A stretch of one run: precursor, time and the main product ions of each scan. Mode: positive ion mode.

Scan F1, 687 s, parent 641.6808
89.065:3
117.097:2
133.089:3
157.127:2
389.254:3
402.260:3
403.252:2
409.272:4
410.256:3
424.275:2
460.306:3
467.311:4
482.316:2
482.816:3
489.329:2
496.332:4
504.334:4
511.332:3
512.330:3
525.351:6
541.352:3
547.362:2
555.379:3
609.386:2
621.419:2
641.680:100

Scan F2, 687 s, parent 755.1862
117.097:4
175.139:5
380.250:3
395.254:4
409.269:5
419.264:3
424.274:5
438.289:4
447.297:4
453.297:5
453.800:4
467.313:4
467.816:3
477.305:3
482.318:6
496.333:4
505.337:4
511.336:4
525.854:3
540.360:4
621.423:3
679.460:4
706.153:8
706.488:9
706.820:5
709.470:3
737.504:3
755.185:100

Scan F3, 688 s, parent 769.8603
99.087:4
117.097:4
157.126:3
175.139:3
359.225:2
380.248:3
388.245:4
389.255:3
405.248:3
409.273:3
417.266:4
446.287:4
447.296:3
467.309:4
475.308:4
496.333:3
504.330:4
504.832:2
505.334:3
533.347:3
562.372:3
563.379:4
621.420:5
679.462:4
721.164:3
737.504:3
753.497:3
769.860:100

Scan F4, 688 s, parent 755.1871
117.096:5
175.138:4
395.252:3
409.269:4
419.266:4
424.275:4
438.291:5
447.295:5
453.298:5
467.310:4
482.317:5
496.331:3
505.338:4
511.336:3
511.838:3
525.352:3
540.360:4
563.378:4
569.379:3
593.388:3
621.419:3
679.459:4
706.151:4
706.487:7
706.819:5
709.472:3
737.503:4
755.185:100

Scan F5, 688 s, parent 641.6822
87.050:3
117.095:3
133.094:2
157.131:3
313.199:2
402.265:3
403.259:3
409.267:2
431.786:2
438.288:2
438.794:3
439.286:3
447.284:3
465.279:2
467.308:5
467.812:4
468.302:3
482.319:3
496.330:5
505.334:3
505.821:3
511.334:3
525.348:4
555.372:2
563.365:3
592.386:3
639.389:4
641.680:100

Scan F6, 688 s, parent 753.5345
117.096:58
157.127:42
175.138:55
380.253:44
389.254:64
395.254:58
409.272:58
419.265:46
424.275:58
438.292:78
447.294:54
453.297:73
467.313:60
477.307:59
482.316:59
496.334:56
505.336:65
511.344:40
621.418:50
651.431:44
679.462:75
706.152:100
706.487:93
706.821:71
709.471:44
737.502:68
750.176:47
750.511:84

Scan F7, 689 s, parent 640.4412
87.050:83
117.095:80
157.128:53
175.136:67
402.764:55
403.250:58
409.270:70
410.263:53
418.257:76
424.264:52
432.269:53
438.292:91
447.294:88
460.302:51
496.329:84
496.836:94
534.347:69
534.842:65
540.359:56
554.373:90
563.373:100
576.386:53
581.353:53
593.384:63
621.412:60
622.407:55
637.433:69
638.400:55

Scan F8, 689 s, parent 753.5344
115.081:43
117.096:100
175.138:67
233.179:46
389.255:63
395.253:51
409.272:50
419.263:47
424.278:67
447.298:53
453.299:60
467.312:54
477.304:58
482.319:67
496.334:47
505.338:55
511.337:65
525.354:50
563.381:41
569.379:42
621.421:48
679.462:50
706.150:83
706.490:94
706.823:62
709.473:43
737.504:59
750.512:59

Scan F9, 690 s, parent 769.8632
99.086:3
117.097:5
175.138:3
380.251:4
388.249:4
389.251:4
409.270:3
417.267:3
438.292:5
446.292:4
447.298:5
467.315:3
475.308:4
475.811:3
496.332:3
504.331:5
505.334:3
525.356:3
533.353:4
562.374:3
563.379:4
621.419:3
637.421:2
679.466:3
695.457:2
737.500:3
753.500:3
769.863:100

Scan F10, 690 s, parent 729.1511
175.137:2
706.154:82
706.252:2
706.390:2
706.487:100
706.822:67
707.160:29
707.490:12
707.830:5
711.232:4
711.466:2
725.158:2
725.500:23
725.833:28
726.170:19
726.500:8
726.836:6
727.480:9

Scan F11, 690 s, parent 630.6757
89.065:2
133.090:3
151.091:2
157.108:2
157.127:3
158.968:4
226.956:13
402.259:3
409.271:3
432.265:2
438.799:3
453.298:3
467.323:3
482.319:3
489.322:3
496.331:4
497.325:3
511.337:3
525.343:2
526.341:3
533.360:3
548.355:2
563.382:2
570.379:4
584.382:4
628.756:4
629.101:5
630.675:100

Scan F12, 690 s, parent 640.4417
87.051:76
117.095:100
157.131:54
351.232:54
380.255:73
389.253:59
409.274:66
425.264:51
433.283:51
438.292:99
439.282:46
447.287:85
460.303:77
467.309:59
489.324:84
496.330:65
497.324:56
505.341:73
518.338:60
525.359:49
554.383:65
563.361:50
583.392:45
584.385:52
592.381:48
621.411:73
636.942:58
637.445:62

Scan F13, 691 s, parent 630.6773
90.985:4
133.089:3
158.970:7
175.138:3
226.958:7
363.202:3
409.270:3
409.769:3
424.277:4
425.267:4
438.293:5
446.287:3
447.297:4
460.311:3
489.336:3
490.311:3
491.323:3
497.325:3
511.342:3
518.347:3
518.863:3
540.357:3
547.368:3
562.378:3
627.425:3
628.765:6
629.106:5
630.676:100

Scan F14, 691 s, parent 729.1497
117.098:3
226.957:3
438.293:2
706.155:87
706.489:100
706.825:64
707.159:33
707.492:17
707.831:3
710.979:2
711.223:4
711.480:2
725.499:38
725.735:2
725.836:56
726.171:39
726.505:19
726.836:6
727.171:2
727.479:8

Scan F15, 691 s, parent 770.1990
99.086:5
117.096:7
175.138:6
233.180:4
380.250:5
388.250:4
409.272:4
417.269:6
438.292:5
446.290:9
447.298:6
463.293:4
467.313:5
475.311:7
496.332:5
504.331:5
505.337:5
525.353:6
533.350:4
533.854:4
562.372:5
563.379:6
591.395:5
621.416:5
679.465:4
706.154:4
737.508:4
770.198:100

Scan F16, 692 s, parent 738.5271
117.097:42
157.127:29
175.139:30
186.130:35
380.251:38
389.254:32
409.270:27
431.282:32
438.290:45
447.297:42
460.306:33
467.313:38
489.322:27
489.826:27
496.336:36
505.336:35
547.364:29
563.379:31
665.447:26
679.464:34
720.836:28
721.164:32
723.491:28
735.503:74
735.840:100
736.172:64
736.501:48
736.747:30

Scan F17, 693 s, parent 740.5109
117.097:6
175.137:4
375.238:3
380.249:4
402.264:4
409.271:4
431.281:5
433.279:4
438.288:4
447.295:4
460.307:4
467.312:6
489.325:5
491.323:4
496.331:6
505.334:4
525.353:4
547.366:3
607.404:3
621.418:3
679.458:4
720.829:6
721.166:4
721.499:3
723.486:5
737.506:5
738.507:3
740.510:100

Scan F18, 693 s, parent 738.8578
117.096:100
175.137:84
375.239:58
380.250:67
389.252:64
409.271:77
431.283:65
438.290:84
447.294:66
460.306:73
467.310:73
489.320:90
491.320:70
496.331:57
505.338:53
518.342:66
525.354:70
563.376:54
607.403:59
621.419:56
679.466:76
720.829:57
723.485:56
735.502:89
735.839:99
736.169:61
736.502:70
736.992:57

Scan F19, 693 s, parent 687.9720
115.080:37
117.096:68
133.091:47
157.127:40
175.139:44
177.116:41
233.179:56
389.251:50
438.787:37
446.293:40
461.292:43
482.313:39
505.336:56
525.351:44
526.347:34
613.408:38
621.415:34
653.416:33
667.445:65
679.461:39
684.456:48
684.710:43
684.964:100
685.214:48
685.466:86
685.707:86
686.117:59
686.458:74

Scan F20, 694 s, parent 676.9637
87.051:32
117.096:34
157.127:30
177.117:26
233.176:33
403.251:27
409.270:25
417.262:30
418.257:28
439.282:25
453.295:37
461.297:43
475.313:32
496.331:29
497.822:40
504.325:25
511.340:33
533.350:30
541.848:26
554.387:28
577.881:28
606.398:27
674.205:30
674.447:59
674.696:61
674.950:100
675.201:30
675.451:72

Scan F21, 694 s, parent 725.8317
117.096:5
175.138:4
186.129:4
380.250:4
389.253:5
409.269:8
438.290:10
438.792:6
447.293:8
467.311:8
467.810:5
496.334:7
505.337:5
525.353:5
525.856:4
554.374:5
563.379:6
621.419:7
679.460:7
706.154:31
706.488:38
706.821:22
707.158:10
707.489:4
722.162:4
722.231:3
722.488:4
725.833:100

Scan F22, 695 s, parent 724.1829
87.049:9
117.096:12
175.138:9
186.129:9
380.248:9
389.253:9
409.270:10
438.289:13
447.295:12
467.310:11
467.813:8
496.329:11
505.337:10
525.355:10
554.372:7
563.378:11
621.423:12
679.460:10
706.153:41
706.487:32
706.821:19
720.829:82
721.161:100
721.498:80
721.831:35
722.163:16
722.232:10
722.489:9

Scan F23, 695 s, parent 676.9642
115.082:40
117.097:47
133.091:39
157.127:58
359.227:40
395.256:42
417.263:49
432.274:38
433.279:38
435.267:38
447.293:47
461.295:43
467.318:46
468.306:39
475.303:41
497.319:41
504.329:57
525.357:43
533.353:45
554.370:44
563.364:60
583.399:38
621.412:38
656.443:40
674.455:48
674.695:67
674.954:68
675.452:100

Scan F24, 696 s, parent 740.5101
99.086:3
117.096:5
157.127:3
186.128:3
375.239:3
380.248:3
389.253:3
402.264:4
409.272:3
431.283:4
433.279:3
438.291:5
447.295:3
460.305:5
460.807:3
467.312:4
489.323:4
496.332:5
505.337:3
518.346:3
547.365:3
621.419:4
665.444:3
679.462:4
723.489:4
737.503:5
738.508:3
740.511:100

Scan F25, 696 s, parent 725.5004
87.050:5
117.097:5
186.130:4
371.244:5
380.248:8
389.253:7
409.269:10
409.773:4
438.290:10
438.794:4
447.295:8
467.313:12
467.814:6
496.332:9
496.833:4
505.336:7
525.352:7
525.856:5
554.376:5
563.378:7
621.419:6
679.463:8
706.153:16
706.487:17
706.824:9
707.153:4
721.828:5
725.499:100

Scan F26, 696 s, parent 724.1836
87.051:16
117.096:28
175.138:23
186.129:19
351.229:14
380.250:23
389.255:25
409.271:27
409.771:16
438.290:31
438.793:20
447.293:28
467.312:25
496.333:30
505.338:23
525.354:19
554.374:18
563.377:21
621.421:22
679.461:32
680.467:13
706.152:43
706.488:40
706.820:23
720.828:66
721.164:100
721.497:75
721.828:30

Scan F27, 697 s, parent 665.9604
87.051:37
117.096:31
133.092:49
158.970:45
175.139:30
226.956:100
337.215:32
396.244:27
403.260:27
417.263:39
446.282:31
447.293:27
468.301:31
475.309:29
490.314:45
511.332:27
554.379:28
555.366:35
562.873:35
569.376:28
584.890:29
621.414:35
663.444:93
663.693:93
663.944:86
664.194:43
664.440:30
665.961:58

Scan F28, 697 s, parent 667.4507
87.050:5
133.091:5
226.957:13
389.247:4
395.254:4
417.268:7
424.273:4
446.291:5
475.307:4
490.315:7
497.323:7
504.333:7
504.836:5
512.340:5
519.335:6
519.836:5
526.342:4
533.352:4
540.360:5
555.360:4
562.370:6
570.377:6
584.393:5
663.944:6
664.197:5
664.456:5
665.448:5
667.449:100

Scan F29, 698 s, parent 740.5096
117.096:4
175.138:3
389.254:4
402.261:4
409.271:4
431.283:5
433.281:3
438.292:5
447.297:4
460.305:4
460.804:3
467.312:5
489.325:4
491.321:3
496.332:4
505.335:3
518.345:4
525.356:3
547.366:3
549.360:3
554.374:3
563.377:3
576.388:3
621.418:3
679.457:3
723.487:3
737.499:5
740.510:100

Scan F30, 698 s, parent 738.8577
117.096:93
175.137:81
375.238:66
380.248:72
389.253:70
402.262:89
409.271:90
431.284:87
433.278:87
438.290:68
447.294:95
460.304:93
467.313:89
489.324:92
491.319:73
496.335:68
505.335:78
518.347:65
525.355:75
563.378:93
607.405:80
621.420:75
665.447:85
679.461:94
723.488:81
736.491:64
736.741:100
736.996:95

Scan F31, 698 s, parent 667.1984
117.095:6
133.089:4
158.970:4
226.956:9
359.222:3
417.266:3
425.268:3
439.282:5
461.291:3
467.311:4
468.305:3
475.304:3
490.316:4
496.333:3
497.327:3
504.334:4
511.339:4
519.332:3
526.342:4
533.350:4
541.353:4
562.372:3
570.369:4
584.385:3
663.696:5
663.939:4
664.443:4
667.198:100

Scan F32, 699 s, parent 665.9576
87.051:27
117.095:45
133.092:26
158.970:33
226.955:100
381.237:25
388.246:27
419.259:25
425.270:29
431.281:27
432.273:30
439.275:23
446.288:26
460.305:24
475.310:29
482.321:33
505.336:25
533.347:33
540.359:24
555.368:33
577.374:29
584.885:23
591.390:28
599.396:27
663.443:55
663.698:40
663.937:26
664.195:29

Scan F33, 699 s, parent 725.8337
117.097:5
175.137:4
186.128:3
351.229:2
371.245:2
380.250:4
380.750:3
389.251:4
409.270:7
409.772:3
438.291:8
438.794:4
447.294:6
467.312:8
467.813:4
496.332:7
496.835:4
505.336:6
525.353:6
525.857:3
554.373:4
563.377:4
583.393:3
621.421:5
679.459:6
706.148:3
706.485:4
725.833:100

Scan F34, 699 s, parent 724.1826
117.097:74
157.127:34
175.136:47
186.129:32
233.179:41
313.201:35
351.228:31
380.249:57
389.254:69
409.270:82
409.769:33
438.291:100
438.792:42
447.294:78
467.311:90
467.813:54
496.332:81
496.834:42
505.336:69
525.352:61
525.854:32
554.373:58
563.379:63
621.419:74
679.459:80
720.827:38
721.165:60
721.500:37

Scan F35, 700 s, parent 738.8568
117.096:100
175.137:83
389.250:57
402.263:77
409.270:78
431.283:86
433.278:66
438.290:98
447.296:69
460.305:93
467.311:63
489.323:99
491.321:53
496.331:60
505.341:63
518.344:65
525.351:66
547.367:55
549.362:58
563.375:59
607.403:65
621.420:70
665.442:65
679.460:64
723.489:66
736.491:54
736.742:63
736.999:64

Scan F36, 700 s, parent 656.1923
89.066:3
133.090:3
216.927:3
226.956:3
381.238:4
439.277:4
446.284:4
453.299:3
475.307:3
482.310:3
489.323:3
490.326:3
497.325:3
504.342:3
511.335:4
526.346:4
533.361:3
540.357:4
548.356:3
555.360:3
563.375:3
584.378:3
598.400:3
620.411:3
652.687:5
652.936:4
653.191:4
656.190:100

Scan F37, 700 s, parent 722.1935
117.097:59
175.138:45
186.128:35
233.178:30
313.203:27
331.212:26
351.228:28
371.245:30
380.250:60
389.253:57
409.269:71
409.772:38
438.291:100
438.792:39
447.295:71
467.312:98
467.814:42
496.333:79
496.835:37
505.336:59
525.354:55
525.853:35
554.374:41
554.878:30
563.378:59
583.394:34
621.419:72
679.461:69

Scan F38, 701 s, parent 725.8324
117.096:4
157.108:2
175.137:3
186.129:3
233.178:2
351.227:3
371.243:3
380.249:6
389.252:6
409.269:7
409.770:4
438.290:8
438.791:4
447.294:6
467.310:9
467.811:4
496.331:8
496.832:4
505.335:5
525.350:6
525.855:3
554.372:3
563.375:5
583.394:3
621.417:5
679.460:6
680.463:2
725.833:100

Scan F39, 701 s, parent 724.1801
117.096:66
157.127:29
175.137:57
186.129:32
313.202:38
351.227:40
371.243:30
380.248:56
389.253:73
409.269:78
409.774:39
438.288:91
438.794:57
447.296:91
467.312:94
467.813:44
496.331:91
496.834:50
505.336:87
525.350:64
525.852:37
554.374:54
554.873:36
563.377:66
583.395:42
621.417:69
679.458:100
680.464:28

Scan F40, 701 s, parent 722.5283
117.096:54
157.108:28
157.126:27
175.138:43
186.129:37
233.179:27
313.200:31
371.243:30
380.249:63
389.252:75
409.268:98
409.768:43
438.290:100
438.791:39
447.293:83
467.310:96
467.813:50
496.332:83
496.832:46
505.337:69
525.352:65
525.852:34
554.372:47
563.375:55
583.393:39
621.418:69
679.461:71
680.463:27

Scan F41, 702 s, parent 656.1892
117.095:3
133.090:4
381.243:3
395.250:3
410.265:3
419.258:3
424.270:2
431.278:3
446.291:2
453.294:5
460.296:3
467.309:3
475.310:3
477.302:3
490.324:3
505.327:3
511.332:3
519.335:3
526.347:3
533.351:4
547.366:4
584.385:2
613.405:2
621.414:2
635.419:3
651.435:3
652.931:3
656.189:100

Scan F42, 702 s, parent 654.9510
117.096:41
359.225:27
402.261:28
410.260:28
417.270:47
419.260:27
439.282:26
446.284:29
447.290:28
461.299:40
467.311:37
477.310:36
482.820:29
490.318:29
497.322:26
504.325:34
505.323:26
525.353:40
526.346:26
555.365:26
584.376:27
598.396:28
642.421:28
651.438:39
652.104:30
652.435:51
652.688:100
652.929:47

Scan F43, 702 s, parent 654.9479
158.969:35
175.136:39
216.930:37
226.954:67
424.272:49
424.768:35
432.274:35
438.289:57
439.281:61
446.289:44
447.282:39
489.319:54
504.327:38
505.326:41
512.332:46
518.338:51
526.348:58
534.352:38
540.360:36
548.361:41
555.359:48
569.374:42
577.385:36
651.432:47
652.429:100
652.679:49
652.930:42
653.440:39

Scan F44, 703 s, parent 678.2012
117.096:9
166.094:5
175.136:5
409.269:9
431.278:6
447.291:5
460.301:5
467.310:10
489.316:6
491.310:5
496.328:10
496.831:6
505.337:4
525.349:12
549.356:4
554.375:8
578.364:4
583.391:7
607.391:5
612.408:5
621.420:5
665.427:5
669.402:9
675.447:11
675.947:7
676.446:5
678.199:100

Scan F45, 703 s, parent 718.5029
117.096:65
157.109:27
157.124:28
175.136:51
186.128:40
233.177:36
313.200:28
351.226:31
380.248:53
389.248:49
409.267:75
438.288:79
447.293:100
467.307:67
467.811:27
496.331:61
496.830:36
505.333:69
525.351:43
554.370:37
563.374:65
583.391:28
621.416:71
679.459:69
714.725:30
714.977:56
715.225:45
715.473:24

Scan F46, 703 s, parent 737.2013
117.095:67
157.126:43
175.136:57
373.238:46
380.246:63
389.248:56
402.259:51
409.268:71
431.280:100
433.278:47
438.289:89
447.292:60
460.300:77
467.307:66
489.321:87
489.826:49
491.318:57
496.330:62
518.342:90
525.352:57
547.362:52
549.360:43
563.374:53
607.398:52
621.414:72
665.439:55
679.456:67
723.477:61

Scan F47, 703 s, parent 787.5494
117.096:88
175.138:100
186.126:71
233.179:50
380.250:59
388.246:50
417.263:67
438.289:75
446.285:85
463.286:51
467.312:63
475.306:75
504.325:89
505.335:62
533.341:64
562.363:57
563.376:99
620.415:59
621.416:59
679.454:75
737.498:77
740.175:77
740.505:77
740.832:58
753.494:75
784.193:47
784.528:58
785.519:72

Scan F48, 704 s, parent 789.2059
117.096:4
157.127:3
175.138:3
388.245:3
409.271:4
417.268:3
438.291:3
446.288:4
447.297:3
463.288:2
467.311:4
475.310:4
475.803:2
496.331:4
504.328:3
505.336:3
533.348:3
562.369:3
563.377:3
591.394:3
621.419:4
725.500:3
725.836:3
737.503:3
740.173:5
740.513:5
786.022:3
789.208:100

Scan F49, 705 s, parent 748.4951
467.311:3
725.500:83
725.833:100
726.168:61
726.501:27
726.836:17
727.168:5
727.502:2
744.835:13
745.179:12
745.509:11
745.837:7
746.185:3

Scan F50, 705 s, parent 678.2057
117.097:7
133.092:6
175.138:6
186.129:6
226.954:5
351.228:5
371.243:6
380.249:7
389.253:8
409.268:8
431.285:5
433.270:7
438.288:17
447.294:6
467.314:8
467.812:6
496.330:13
496.830:5
505.331:5
525.353:8
554.373:8
611.360:6
621.421:5
641.426:5
669.397:8
675.443:7
675.947:10
678.201:100

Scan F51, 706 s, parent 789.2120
99.087:3
115.080:3
117.096:6
157.128:3
175.138:3
409.270:3
417.270:3
438.296:4
446.290:5
446.792:2
447.295:3
467.311:4
475.310:4
496.340:3
504.331:4
505.339:3
533.350:4
562.376:4
563.382:4
591.394:2
621.419:3
679.465:4
725.501:3
725.836:3
737.503:3
740.177:4
740.510:5
789.212:100

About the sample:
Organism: Mus musculus
Acquired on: impact
Health: healthy
Treatment: uninfected control
Material: feces
Infection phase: post
Extract: 50% methanol
Latitude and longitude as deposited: 32.84 N, 117.26 W
Time: day 10 post-infection
Method: LC-MS C18 positive ESI, maXis Impact
